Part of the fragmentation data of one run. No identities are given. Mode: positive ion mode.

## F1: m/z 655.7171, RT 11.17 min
[655.716]=100
[122.124]=51
[653.705]=26
[135.033]=17
[369.113]=17
[239.194]=16
[520.703]=16
[653.653]=15
[307.224]=15
[600.663]=15
[336.060]=15
[365.265]=15
[586.575]=15
[587.491]=15

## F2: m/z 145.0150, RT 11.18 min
[103.977]=100
[131.991]=79
[133.989]=71
[123.991]=66
[105.983]=36
[121.993]=30
[123.000]=30
[92.069]=29

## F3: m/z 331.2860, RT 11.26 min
[331.286]=100
[104.947]=18
[226.213]=18
[217.145]=17
[273.211]=15
[153.085]=14
[269.703]=14
[240.215]=14
[256.177]=14
[271.157]=13
[275.249]=13
[197.157]=12
[231.155]=12
[316.268]=12

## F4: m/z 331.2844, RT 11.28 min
[137.101]=100
[125.128]=98
[109.993]=94
[119.110]=87
[172.157]=81
[205.060]=78
[114.089]=76
[134.141]=74
[160.933]=69
[177.125]=69
[181.220]=69
[307.138]=65
[229.174]=61
[189.203]=59

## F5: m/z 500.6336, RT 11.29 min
[159.000]=100
[227.005]=84
[497.688]=21
[274.243]=13
[467.444]=13
[138.138]=12
[261.207]=12
[466.508]=12
[486.540]=11
[145.140]=11
[252.236]=11
[498.530]=11
[116.077]=11
[256.250]=11

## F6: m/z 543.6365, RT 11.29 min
[543.641]=100
[541.612]=41
[149.135]=24
[541.639]=22
[159.019]=19
[431.438]=19
[487.493]=18
[541.631]=18
[318.285]=18
[474.559]=17
[475.378]=17
[137.089]=16
[272.052]=16
[179.035]=16

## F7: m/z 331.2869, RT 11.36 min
[331.291]=100
[329.269]=24
[185.162]=23
[288.996]=21
[262.179]=20
[273.216]=18
[165.206]=17
[304.257]=17
[312.267]=17
[233.154]=16
[243.199]=16
[184.148]=16
[317.168]=14
[275.108]=13

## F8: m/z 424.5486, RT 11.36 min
[172.210]=100
[137.132]=98
[357.225]=96
[158.195]=94
[121.092]=91
[255.188]=91
[173.214]=85
[200.248]=85
[253.198]=85
[265.169]=85
[221.134]=83
[233.066]=83
[265.253]=83
[194.175]=80

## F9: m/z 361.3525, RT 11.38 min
[159.007]=100
[359.301]=80
[227.011]=59
[295.185]=49
[306.251]=47
[110.142]=46
[248.294]=46
[243.152]=42
[137.135]=40
[275.244]=40
[283.240]=40
[291.201]=40
[341.307]=40
[119.115]=39

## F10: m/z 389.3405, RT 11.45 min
[389.343]=100
[387.328]=30
[277.160]=19
[279.235]=15
[122.125]=13
[189.022]=12
[147.119]=12
[362.297]=12
[288.849]=12
[346.255]=11
[179.106]=11
[110.879]=11
[179.032]=11
[194.135]=11

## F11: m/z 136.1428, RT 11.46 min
[121.116]=100
[120.107]=92
[106.088]=37
[107.087]=23
[119.087]=23
[119.106]=21
[122.123]=21
[136.139]=14
[123.038]=13
[109.084]=6
[131.041]=5

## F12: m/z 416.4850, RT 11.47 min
[192.179]=100
[414.463]=96
[107.105]=39
[146.133]=37
[139.143]=36
[359.266]=36
[233.171]=33
[329.367]=31
[305.205]=31
[136.142]=29
[329.251]=29
[361.385]=29
[373.410]=29
[147.148]=29

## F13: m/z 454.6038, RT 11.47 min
[202.254]=100
[110.137]=78
[185.019]=71
[255.143]=70
[452.167]=70
[424.327]=69
[164.116]=67
[191.222]=66
[322.293]=66
[158.996]=64
[326.343]=63
[99.136]=62
[143.134]=62
[194.129]=62

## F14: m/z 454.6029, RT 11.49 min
[319.257]=100
[100.096]=68
[293.229]=68
[73.008]=65
[317.247]=60
[385.286]=60
[111.140]=59
[305.248]=59
[155.105]=58
[249.944]=56
[323.235]=55
[393.318]=55
[452.487]=55
[122.106]=54

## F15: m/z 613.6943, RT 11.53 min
[613.689]=100
[611.667]=75
[611.494]=34
[557.646]=27
[227.000]=23
[563.569]=19
[207.181]=18
[216.972]=17
[553.535]=17
[153.174]=17
[606.972]=17
[222.144]=17
[179.148]=16
[293.329]=16

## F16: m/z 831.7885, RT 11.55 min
[522.726]=100
[523.727]=34
[227.007]=27
[829.850]=24
[363.015]=21
[158.999]=18
[185.168]=18
[719.686]=17
[827.860]=16
[429.194]=15
[693.481]=15
[829.922]=15
[123.109]=15
[133.014]=15

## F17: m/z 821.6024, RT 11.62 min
[685.596]=100
[686.596]=46
[687.596]=20
[818.809]=9
[227.008]=8
[158.998]=8
[161.144]=7
[162.136]=7
[688.602]=6
[157.128]=6
[209.128]=5
[431.026]=5
[686.689]=5
[244.977]=5

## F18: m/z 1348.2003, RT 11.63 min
[685.595]=100
[686.598]=53
[687.601]=16
[1348.203]=9
[688.600]=5
[665.609]=4
[703.631]=4
[1129.142]=3
[501.377]=3
[682.669]=3
[486.355]=3
[664.616]=3
[995.380]=3
[685.928]=3

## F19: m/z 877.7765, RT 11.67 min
[215.168]=100
[217.147]=39
[215.131]=13
[212.157]=9
[214.200]=7
[499.024]=7
[226.997]=7
[213.153]=7
[701.566]=5
[522.700]=5
[216.169]=5
[440.456]=5
[283.210]=5
[334.310]=5

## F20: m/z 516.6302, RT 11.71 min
[516.625]=100
[158.996]=99
[107.988]=51
[457.394]=48
[429.466]=44
[242.982]=43
[447.368]=37
[514.562]=35
[317.289]=31
[459.370]=31
[457.441]=31
[173.136]=30
[320.224]=30
[359.372]=29

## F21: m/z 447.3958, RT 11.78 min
[447.394]=100
[445.464]=47
[445.422]=31
[261.205]=17
[444.339]=14
[445.353]=14
[192.185]=12
[151.184]=12
[256.800]=12
[294.211]=12
[385.884]=11
[175.070]=11
[392.469]=11
[401.328]=11

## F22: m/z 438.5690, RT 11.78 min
[316.163]=100
[179.133]=95
[121.091]=93
[370.659]=93
[436.351]=91
[180.150]=86
[107.069]=84
[135.150]=82
[436.528]=81
[310.954]=79
[436.360]=79
[172.148]=77
[186.227]=77
[236.159]=77

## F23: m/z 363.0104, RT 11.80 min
[158.991]=100
[361.337]=84
[226.991]=62
[361.295]=50
[361.190]=18
[233.151]=17
[275.243]=15
[225.158]=12
[227.130]=12
[291.280]=11
[317.265]=10
[90.994]=10
[245.158]=10
[291.171]=9

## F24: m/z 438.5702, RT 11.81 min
[371.232]=100
[221.148]=84
[163.099]=73
[214.252]=71
[320.285]=70
[379.249]=69
[95.099]=66
[186.211]=66
[171.947]=64
[106.968]=63
[212.233]=63
[351.234]=62
[96.101]=60
[186.165]=60

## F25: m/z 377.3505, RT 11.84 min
[375.333]=100
[375.299]=64
[317.283]=48
[70.900]=35
[319.254]=33
[107.072]=31
[361.316]=31
[275.225]=30
[333.199]=30
[107.993]=29
[287.197]=29
[165.121]=29
[97.092]=28
[177.083]=28

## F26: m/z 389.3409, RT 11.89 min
[279.259]=100
[387.329]=100
[193.128]=95
[371.282]=91
[157.126]=64
[126.100]=63
[158.950]=61
[186.150]=61
[183.148]=59
[68.909]=58
[145.020]=56
[221.915]=56
[195.178]=55
[247.236]=55

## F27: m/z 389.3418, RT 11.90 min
[331.277]=100
[387.341]=90
[179.030]=84
[193.136]=67
[305.293]=50
[117.099]=49
[139.108]=47
[201.052]=46
[235.152]=45
[278.233]=45
[269.295]=44
[321.269]=44
[89.920]=43
[241.903]=43

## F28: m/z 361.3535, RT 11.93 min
[159.005]=100
[179.043]=46
[185.173]=34
[177.139]=34
[341.931]=33
[227.015]=32
[235.149]=32
[306.209]=31
[305.245]=29
[317.244]=29
[148.145]=28
[235.192]=28
[305.216]=28
[263.222]=27

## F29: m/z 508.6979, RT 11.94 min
[506.474]=100
[505.476]=93
[193.133]=68
[506.662]=68
[293.210]=66
[235.201]=55
[205.148]=49
[371.267]=49
[506.705]=48
[113.093]=43
[135.036]=43
[191.224]=43
[207.155]=42
[335.277]=42

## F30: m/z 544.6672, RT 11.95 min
[135.038]=100
[277.212]=83
[405.440]=66
[501.949]=59
[252.303]=57
[541.573]=57
[273.187]=56
[342.109]=56
[486.589]=56
[276.242]=55
[371.309]=55
[500.519]=55
[179.115]=54
[267.167]=54

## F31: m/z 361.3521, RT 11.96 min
[159.005]=100
[227.013]=94
[235.225]=81
[159.157]=80
[301.213]=72
[305.243]=71
[91.000]=65
[301.263]=65
[228.226]=64
[207.150]=62
[171.147]=61
[303.270]=61
[329.297]=58
[179.035]=55

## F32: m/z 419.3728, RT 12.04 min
[417.354]=100
[359.344]=45
[417.403]=45
[159.000]=45
[303.303]=38
[399.420]=37
[293.218]=34
[321.227]=34
[289.298]=30
[343.341]=30
[417.470]=30
[215.187]=29
[402.410]=29
[341.275]=28

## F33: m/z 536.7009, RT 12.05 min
[536.707]=100
[327.283]=15
[534.465]=15
[482.651]=14
[534.508]=14
[468.940]=11
[91.076]=11
[187.194]=11
[475.566]=11
[201.256]=10
[492.734]=10
[233.175]=10
[242.302]=10
[188.001]=10

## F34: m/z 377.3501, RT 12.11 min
[377.346]=100
[359.323]=95
[375.319]=90
[107.990]=76
[279.222]=76
[286.315]=76
[319.221]=75
[319.731]=75
[136.107]=70
[351.254]=67
[222.166]=65
[245.129]=65
[251.178]=65
[308.226]=65

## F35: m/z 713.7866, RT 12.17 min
[226.994]=100
[711.776]=84
[713.796]=70
[711.839]=50
[362.993]=42
[711.557]=42
[242.969]=38
[647.688]=33
[351.246]=31
[531.507]=31
[277.074]=30
[643.470]=30
[179.135]=30
[317.262]=28

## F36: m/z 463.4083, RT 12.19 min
[277.242]=100
[461.426]=99
[461.360]=94
[251.119]=67
[271.187]=63
[461.387]=62
[446.820]=61
[389.336]=50
[401.389]=50
[127.171]=50
[172.154]=50
[277.205]=50
[323.209]=48
[217.123]=47

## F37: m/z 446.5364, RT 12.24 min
[427.373]=100
[443.466]=89
[399.318]=86
[429.323]=65
[263.229]=63
[123.068]=57
[132.048]=56
[235.182]=56
[105.088]=55
[190.098]=55
[277.207]=55
[291.287]=54
[350.275]=54
[336.273]=52

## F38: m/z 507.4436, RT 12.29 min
[505.436]=100
[476.405]=19
[504.614]=16
[137.169]=14
[505.361]=13
[279.207]=13
[437.365]=11
[371.238]=11
[437.334]=11
[158.997]=11
[330.271]=11
[445.403]=11
[165.087]=10
[228.167]=10

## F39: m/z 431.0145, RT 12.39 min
[158.995]=100
[226.998]=37
[293.217]=17
[123.092]=16
[205.164]=16
[123.114]=16
[373.274]=16
[161.056]=15
[207.156]=15
[429.303]=15
[90.995]=15
[276.231]=15
[373.244]=15
[375.329]=15

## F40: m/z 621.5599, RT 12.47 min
[621.567]=100
[619.556]=51
[216.971]=34
[227.004]=33
[619.603]=32
[619.517]=29
[522.731]=23
[520.697]=22
[618.510]=19
[165.087]=18
[528.532]=17
[179.111]=16
[122.031]=15
[269.029]=15

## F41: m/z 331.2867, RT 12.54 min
[107.107]=100
[276.226]=94
[263.185]=90
[111.101]=88
[121.108]=85
[314.280]=81
[161.163]=79
[114.086]=77
[151.158]=77
[329.210]=77
[219.181]=75
[248.286]=75
[259.205]=73
[261.167]=73

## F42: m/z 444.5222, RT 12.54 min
[442.495]=100
[192.179]=83
[158.999]=27
[179.141]=27
[193.180]=27
[307.211]=21
[385.298]=19
[94.086]=19
[230.238]=19
[123.103]=18
[383.332]=18
[430.382]=18
[110.130]=17
[375.262]=17

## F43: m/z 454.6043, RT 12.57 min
[123.082]=100
[204.193]=78
[235.202]=75
[387.369]=75
[177.167]=72
[191.022]=72
[201.251]=71
[410.329]=71
[388.221]=66
[211.178]=65
[215.115]=65
[290.254]=63
[393.345]=63
[111.064]=62

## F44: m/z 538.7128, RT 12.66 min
[536.687]=100
[536.729]=87
[256.314]=68
[226.998]=62
[158.999]=57
[257.019]=47
[495.373]=47
[285.353]=45
[243.258]=43
[376.304]=43
[423.322]=43
[251.194]=43
[286.358]=41
[323.256]=41

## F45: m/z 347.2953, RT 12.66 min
[291.210]=100
[259.184]=36
[209.166]=33
[306.131]=32
[218.241]=29
[345.279]=29
[278.123]=28
[294.254]=28
[215.109]=28
[151.061]=27
[274.228]=27
[304.270]=26
[345.238]=26
[289.270]=26

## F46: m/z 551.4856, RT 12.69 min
[549.472]=100
[228.280]=69
[492.659]=69
[549.515]=52
[485.486]=49
[294.196]=45
[493.425]=44
[189.195]=43
[234.229]=43
[257.319]=43
[475.303]=43
[195.185]=41
[487.593]=41
[533.441]=41

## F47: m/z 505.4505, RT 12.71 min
[502.519]=100
[503.441]=71
[503.495]=70
[503.534]=70
[467.937]=39
[502.589]=39
[291.296]=37
[460.469]=35
[433.681]=34
[265.173]=33
[475.919]=33
[416.365]=32
[123.072]=31
[391.336]=31

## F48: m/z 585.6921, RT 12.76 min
[583.689]=100
[583.542]=57
[227.005]=50
[193.136]=46
[569.644]=46
[582.438]=45
[158.999]=44
[235.151]=41
[365.351]=41
[263.229]=39
[527.484]=39
[307.281]=38
[584.014]=36
[133.095]=36

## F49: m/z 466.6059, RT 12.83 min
[464.406]=100
[463.408]=50
[294.953]=42
[265.200]=37
[423.480]=36
[179.102]=35
[223.159]=35
[237.108]=34
[235.160]=32
[321.273]=32
[401.443]=32
[52.029]=31
[105.014]=31
[307.206]=31

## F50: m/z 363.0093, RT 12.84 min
[159.001]=100
[361.360]=78
[361.317]=48
[361.286]=31
[361.257]=20
[227.006]=17
[90.998]=12
[251.188]=11
[303.260]=9
[221.170]=9
[121.099]=9
[225.241]=9
[249.242]=9
[271.220]=9

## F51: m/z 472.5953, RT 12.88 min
[172.157]=100
[116.082]=86
[133.016]=67
[470.483]=60
[162.130]=51
[157.059]=47
[203.093]=46
[163.118]=44
[405.335]=44
[430.436]=43
[222.238]=42
[359.344]=42
[245.175]=42
[431.347]=42

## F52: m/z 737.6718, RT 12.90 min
[226.996]=100
[735.626]=25
[522.714]=24
[227.022]=23
[235.180]=20
[239.112]=20
[523.778]=20
[585.494]=20
[309.228]=19
[523.711]=18
[159.002]=18
[496.017]=18
[242.978]=17
[269.230]=17

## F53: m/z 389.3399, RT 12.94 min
[387.356]=100
[341.258]=71
[193.121]=69
[348.254]=69
[332.298]=66
[201.172]=65
[277.194]=65
[332.322]=63
[321.252]=59
[123.059]=56
[125.081]=55
[280.865]=55
[331.336]=55
[249.198]=54

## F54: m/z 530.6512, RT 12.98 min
[227.001]=100
[243.990]=52
[189.092]=40
[235.170]=39
[415.391]=39
[123.070]=39
[498.406]=39
[251.197]=38
[158.999]=37
[205.166]=37
[527.510]=37
[249.169]=36
[277.242]=35
[319.295]=35

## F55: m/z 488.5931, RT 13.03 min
[158.995]=100
[277.223]=78
[216.964]=69
[390.417]=51
[377.272]=50
[119.028]=49
[429.445]=49
[153.078]=48
[218.961]=46
[419.353]=46
[485.507]=46
[485.457]=46
[223.143]=43
[403.327]=43

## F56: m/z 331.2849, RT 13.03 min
[123.108]=100
[199.079]=82
[111.138]=71
[201.050]=71
[302.241]=71
[156.110]=68
[181.117]=66
[234.197]=66
[275.176]=66
[139.053]=64
[271.703]=64
[124.106]=63
[177.118]=63
[325.371]=61

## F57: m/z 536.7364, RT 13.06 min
[256.320]=100
[495.375]=90
[267.185]=86
[226.997]=72
[534.668]=66
[237.194]=63
[534.498]=57
[475.496]=50
[492.027]=50
[251.181]=47
[177.126]=46
[263.188]=46
[151.180]=45
[234.118]=44

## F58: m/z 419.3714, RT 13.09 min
[419.373]=100
[291.220]=29
[417.333]=27
[359.351]=26
[357.326]=22
[359.317]=22
[417.382]=22
[322.318]=20
[251.182]=18
[247.191]=17
[262.995]=17
[123.068]=16
[159.007]=16
[291.298]=16

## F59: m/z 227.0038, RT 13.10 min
[212.178]=100
[166.090]=48
[196.152]=39
[215.091]=35
[183.131]=32
[211.171]=31
[123.986]=29
[140.969]=25
[122.125]=23
[212.129]=21
[184.981]=11

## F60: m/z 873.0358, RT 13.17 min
[227.002]=100
[363.008]=78
[431.014]=60
[771.038]=51
[567.023]=36
[158.999]=35
[295.007]=33
[434.985]=29
[352.974]=27
[361.329]=26
[128.984]=25
[305.275]=23
[499.076]=23
[870.920]=23

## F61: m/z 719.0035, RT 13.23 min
[227.002]=100
[242.983]=96
[719.005]=60
[159.002]=50
[193.170]=50
[433.475]=49
[185.154]=47
[195.164]=47
[367.297]=46
[519.387]=45
[308.983]=44
[556.906]=44
[235.225]=43
[365.008]=43

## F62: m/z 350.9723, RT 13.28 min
[349.266]=100
[214.969]=54
[283.973]=53
[139.050]=46
[177.126]=46
[330.252]=45
[285.175]=42
[157.108]=41
[179.217]=41
[285.051]=41
[300.967]=41
[198.984]=40
[232.980]=39
[305.341]=39

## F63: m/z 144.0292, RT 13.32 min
[103.980]=100
[121.992]=64
[133.989]=30
[102.869]=27
[131.991]=22
[104.003]=13

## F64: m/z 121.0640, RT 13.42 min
[106.094]=100
[107.096]=81
[118.928]=47
[91.071]=46

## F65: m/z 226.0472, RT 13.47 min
[138.996]=100
[175.025]=86
[119.986]=60
[157.008]=59
[128.977]=53
[161.998]=45
[133.937]=41
[184.989]=36
[140.016]=36
[173.057]=35
[185.014]=35
[114.983]=34
[166.935]=34
[127.996]=33

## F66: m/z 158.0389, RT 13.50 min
[115.989]=100
[117.005]=77
[100.952]=43
[129.050]=38
[135.010]=38
[127.987]=38
[98.994]=37
[107.016]=33
[140.038]=32
[117.965]=31
[131.999]=31
[114.090]=30
[113.990]=27
[138.958]=27

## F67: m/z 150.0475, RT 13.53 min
[134.126]=100
[106.088]=46
[92.925]=40
[107.091]=40
[133.104]=40
[119.082]=36
[136.139]=36
[134.977]=33
[106.135]=14
[65.044]=4

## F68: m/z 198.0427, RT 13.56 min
[138.993]=100
[120.976]=56
[157.007]=56
[96.963]=42
[177.013]=42
[140.991]=41
[159.003]=40
[122.973]=30
[158.980]=29
[152.928]=27
[135.976]=26
[169.108]=26
[166.023]=25
[193.029]=24

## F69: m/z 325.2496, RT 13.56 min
[263.965]=100
[131.004]=65
[231.943]=59
[134.971]=56
[194.003]=55
[119.114]=54
[243.186]=49
[153.127]=47
[289.978]=47
[227.934]=46
[256.958]=46
[281.984]=45
[109.050]=42
[150.994]=42

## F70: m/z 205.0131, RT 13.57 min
[115.990]=100
[185.007]=81
[130.991]=67
[135.983]=54
[155.111]=54
[183.026]=53
[138.993]=52
[107.109]=50
[91.075]=47
[117.004]=47
[194.952]=47
[126.018]=44
[117.959]=41
[180.028]=41

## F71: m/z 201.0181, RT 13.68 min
[140.991]=100
[159.007]=44
[157.007]=43
[171.008]=40
[196.962]=39
[121.986]=39
[139.981]=36
[176.021]=36
[185.016]=34
[171.107]=33
[141.006]=33
[177.026]=33
[184.143]=32
[134.975]=30

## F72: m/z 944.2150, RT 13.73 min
[135.082]=100
[600.178]=47
[783.190]=47
[868.933]=45
[641.813]=39
[655.847]=39
[690.827]=38
[852.820]=37
[759.919]=33
[891.800]=31
[710.755]=30
[875.729]=30
[791.814]=29
[747.313]=28

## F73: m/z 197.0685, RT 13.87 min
[156.997]=100
[138.996]=64
[175.013]=59
[107.015]=43
[140.991]=29
[159.000]=28
[116.960]=27
[120.981]=24
[117.004]=20
[139.993]=20
[166.999]=18
[168.960]=17
[158.008]=17
[135.033]=16

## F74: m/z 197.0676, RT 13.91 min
[175.013]=100
[156.993]=74
[107.017]=54
[138.986]=52
[156.999]=48
[141.952]=40
[150.989]=36
[122.976]=28
[162.991]=28
[120.988]=27
[102.974]=26
[159.002]=25
[97.991]=25
[117.001]=24

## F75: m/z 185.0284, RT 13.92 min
[116.995]=100
[126.994]=100
[101.973]=80
[97.990]=77
[141.062]=62
[106.988]=60
[111.057]=50
[126.002]=49
[129.095]=47
[128.003]=46
[115.994]=45
[120.000]=45
[175.011]=44
[183.024]=44

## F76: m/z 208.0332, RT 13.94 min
[138.995]=100
[122.975]=55
[120.978]=52
[46.908]=43
[104.982]=38
[123.944]=38
[100.970]=35
[175.026]=34
[140.981]=32
[115.990]=29
[185.024]=28
[116.997]=27
[148.993]=27
[117.096]=26

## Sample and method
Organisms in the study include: Acropora, Porites
Mass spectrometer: maXis
Transect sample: D
Setting: Vostok island
Material: coral or algae tissue disc
Extract: 70% methanol
Method: maXis qTOF positive mode
Data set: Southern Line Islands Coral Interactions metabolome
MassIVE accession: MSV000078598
